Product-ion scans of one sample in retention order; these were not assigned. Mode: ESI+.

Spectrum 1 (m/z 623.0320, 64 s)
[540.006, 100] / [623.033, 90] / [477.988, 40] / [558.016, 35] / [393.969, 22] / [475.993, 21] / [455.988, 19] / [413.976, 15] / [415.972, 14] / [331.953, 12] / [541.008, 12] / [351.961, 9] / [289.944, 8] / [373.963, 6] / [457.984, 6] / [353.954, 5] / [478.987, 5] / [269.937, 4] / [290.929, 4] / [287.947, 4] / [333.949, 4] / [329.956, 4] / [311.948, 4] / [395.968, 4] / [247.935, 4] / [391.974, 3]

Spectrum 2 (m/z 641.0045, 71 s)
[602.018, 100] / [540.010, 17] / [603.038, 13] / [641.008, 12] / [251.043, 12] / [623.043, 11] / [582.011, 10] / [394.200, 10] / [413.987, 10] / [406.254, 10] / [602.096, 9] / [459.494, 9] / [229.140, 9] / [485.168, 9] / [255.147, 8] / [604.005, 8] / [409.164, 8] / [262.109, 7] / [413.264, 7] / [327.046, 7] / [339.098, 7] / [446.075, 7] / [209.106, 7] / [522.014, 7]

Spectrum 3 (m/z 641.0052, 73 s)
[602.025, 100] / [603.049, 36] / [231.068, 15] / [439.101, 14] / [213.110, 14] / [157.102, 14] / [362.117, 13] / [293.112, 13] / [487.170, 13] / [385.174, 13] / [622.037, 13] / [586.013, 12] / [273.027, 12] / [391.658, 12] / [540.012, 12] / [333.090, 11] / [367.184, 11] / [269.058, 11] / [542.065, 11] / [224.062, 11] / [441.262, 11] / [549.986, 11] / [187.074, 11] / [331.060, 11] / [158.969, 10] / [288.096, 10] / [283.046, 10] / [398.184, 10]

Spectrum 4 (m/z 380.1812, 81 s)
[120.085, 100] / [219.150, 33] / [136.081, 21] / [331.231, 13] / [213.128, 13] / [152.081, 9] / [195.057, 8] / [231.113, 8] / [226.175, 8] / [197.050, 7] / [220.993, 7] / [155.073, 7] / [165.057, 7] / [259.132, 7] / [115.092, 7] / [166.089, 7] / [133.113, 6] / [281.104, 6] / [110.075, 6] / [175.076, 6] / [240.065, 6] / [155.112, 6] / [270.154, 6] / [364.128, 6] / [182.178, 6] / [230.117, 6] / [270.067, 6] / [203.115, 6]

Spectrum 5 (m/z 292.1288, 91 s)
[136.079, 100] / [188.070, 29] / [119.054, 17] / [159.096, 17] / [192.070, 11] / [146.063, 10] / [189.073, 9] / [170.065, 8] / [107.093, 7] / [118.074, 7] / [201.071, 6] / [110.076, 6] / [144.086, 6] / [208.030, 5] / [147.069, 5] / [150.079, 5] / [155.058, 5] / [109.065, 5] / [120.081, 5] / [121.071, 5] / [103.057, 5] / [204.114, 5] / [230.041, 5] / [138.056, 4] / [202.912, 4] / [158.067, 4] / [275.153, 4] / [124.976, 4]

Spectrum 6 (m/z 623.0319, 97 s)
[540.005, 100] / [623.032, 92] / [477.990, 37] / [558.017, 35] / [393.971, 24] / [475.993, 24] / [455.987, 21] / [413.976, 20] / [415.973, 15] / [541.010, 12] / [331.954, 11] / [351.958, 8] / [289.944, 7] / [457.984, 6] / [395.967, 5] / [353.955, 5] / [478.986, 5] / [291.939, 5] / [269.937, 4] / [333.949, 4] / [290.926, 4] / [204.975, 4] / [287.948, 4] / [559.021, 4] / [373.965, 4] / [125.996, 3]

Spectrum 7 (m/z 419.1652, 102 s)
[196.062, 100] / [224.055, 64] / [178.052, 39] / [242.070, 23] / [214.074, 15] / [180.068, 14] / [185.091, 13] / [270.074, 13] / [179.055, 11] / [228.046, 10] / [206.043, 9] / [225.066, 9] / [197.065, 9] / [140.040, 8] / [287.084, 8] / [216.050, 8] / [152.080, 8] / [185.125, 7] / [248.022, 7] / [356.265, 7] / [136.077, 7] / [216.141, 7] / [276.146, 7] / [197.136, 6] / [112.041, 6] / [115.042, 6] / [359.122, 6] / [215.116, 6]

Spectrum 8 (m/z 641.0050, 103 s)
[602.021, 100] / [622.026, 12] / [603.025, 11] / [582.033, 11] / [518.011, 9] / [540.006, 9] / [441.134, 9] / [346.087, 8] / [617.979, 6] / [371.154, 6] / [442.161, 6] / [255.001, 6] / [321.118, 6]

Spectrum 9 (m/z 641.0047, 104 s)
[602.025, 100] / [540.004, 13] / [582.022, 8] / [622.027, 8] / [603.019, 7] / [637.969, 6] / [217.096, 6] / [442.897, 6] / [520.015, 6] / [540.044, 6] / [366.021, 6] / [477.990, 6] / [101.076, 5] / [297.093, 5] / [581.987, 5] / [213.120, 5] / [357.053, 5] / [589.957, 5] / [561.999, 5]

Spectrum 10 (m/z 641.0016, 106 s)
[602.025, 100] / [540.001, 15] / [603.041, 13] / [582.010, 12] / [641.003, 11] / [637.970, 8] / [243.134, 8] / [603.000, 7] / [388.154, 7] / [583.043, 7] / [597.952, 7]

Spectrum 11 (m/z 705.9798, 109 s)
[644.014, 100] / [705.984, 53] / [602.020, 35] / [645.024, 15] / [521.648, 9] / [398.964, 9] / [277.119, 7] / [448.722, 7] / [685.975, 7] / [323.117, 6] / [504.912, 6] / [287.933, 6] / [622.046, 6]

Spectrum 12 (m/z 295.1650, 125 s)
[136.079, 100] / [137.082, 17] / [119.054, 16] / [118.070, 5]

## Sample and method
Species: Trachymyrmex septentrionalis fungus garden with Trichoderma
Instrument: impact
Material: fungus garden
Extract: dichloromethane-methanol 2:1
Dataset: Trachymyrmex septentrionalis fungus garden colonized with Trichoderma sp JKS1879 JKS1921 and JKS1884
